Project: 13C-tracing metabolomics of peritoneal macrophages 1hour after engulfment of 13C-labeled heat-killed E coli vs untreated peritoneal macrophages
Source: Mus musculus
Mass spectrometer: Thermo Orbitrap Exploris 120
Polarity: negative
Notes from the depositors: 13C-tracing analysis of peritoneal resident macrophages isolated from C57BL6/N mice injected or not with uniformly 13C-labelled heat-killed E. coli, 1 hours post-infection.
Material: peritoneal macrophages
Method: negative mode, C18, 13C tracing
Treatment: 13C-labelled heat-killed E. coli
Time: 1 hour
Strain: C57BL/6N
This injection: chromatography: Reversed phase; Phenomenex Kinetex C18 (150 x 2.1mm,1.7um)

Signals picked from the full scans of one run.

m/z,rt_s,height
747.518,194,9.0e5
297.280,194,2.1e5
763.571,194,1.4e5
325.079,194,1.4e5
365.279,194,1.2e5
791.563,194,1.0e5
287.150,194,1.0e5
313.239,194,9.8e4
317.161,194,9.4e4
160.937,194,2.2e5
453.395,194,1.6e5
173.118,194,1.2e5
800.454,194,8.9e4
93.001,194,8.9e4
174.049,194,8.5e4
743.524,194,8.3e4
721.503,195,2.0e5
203.093,195,1.2e5
766.516,195,9.2e4
183.066,195,9.1e4
681.480,195,1.7e5
214.859,195,1.2e5
114.935,195,1.0e5
521.386,195,8.9e4
83.025,195,4.3e5
160.937,196,2.8e5
239.060,196,1.2e5
796.544,196,8.0e4
331.140,196,8.0e4
116.926,196,7.4e5
337.206,196,1.4e5
103.004,196,8.8e4
112.052,196,8.7e4
699.497,196,8.5e4
68.996,196,8.4e5
79.957,196,3.1e5
821.567,196,9.3e4
235.112,196,8.2e4
773.534,196,3.1e5
171.139,196,2.2e5
365.250,196,1.5e5
203.056,196,1.3e5
160.038,196,1.2e5
279.101,196,9.5e4
197.082,196,9.4e4
95.976,196,8.7e4
155.071,197,1.4e5
451.325,197,1.2e5
325.167,197,1.1e5
514.359,197,1.1e5
351.122,197,9.8e4
306.197,197,9.2e4
299.259,197,9.2e4
681.552,197,8.9e4
175.061,197,8.9e4
473.368,197,8.9e4
444.245,197,1.1e5
295.096,197,9.8e4
397.163,197,8.3e4
126.965,197,9.9e5
393.278,197,6.0e5
95.952,197,8.0e4
187.134,197,8.0e4
395.275,198,2.4e5
217.108,198,1.3e5
315.254,198,9.1e4
207.106,198,8.9e4
289.129,198,8.6e4
329.161,198,8.5e4
495.303,198,8.0e4
417.322,198,5.4e5
597.350,198,1.1e5
273.075,198,9.1e4
160.937,198,3.3e5
536.406,198,1.8e5
199.170,198,1.2e5
367.270,198,3.4e5
79.957,198,3.1e5
367.216,198,1.7e5
84.009,198,1.4e5
122.976,198,1.3e5
136.965,198,1.2e5
111.929,198,1.2e5
849.597,198,1.1e5
509.337,198,9.7e4
612.384,198,9.2e4
599.544,199,5.7e5
138.890,199,9.9e4
389.295,199,2.9e5
848.629,199,1.4e5
699.516,199,1.4e5
347.094,199,1.1e5
224.866,199,1.1e5
229.067,199,1.0e5
791.542,199,8.6e4
369.267,199,1.1e5
212.979,199,1.0e5
235.112,199,8.8e4
403.325,199,1.1e5
194.906,199,9.9e4
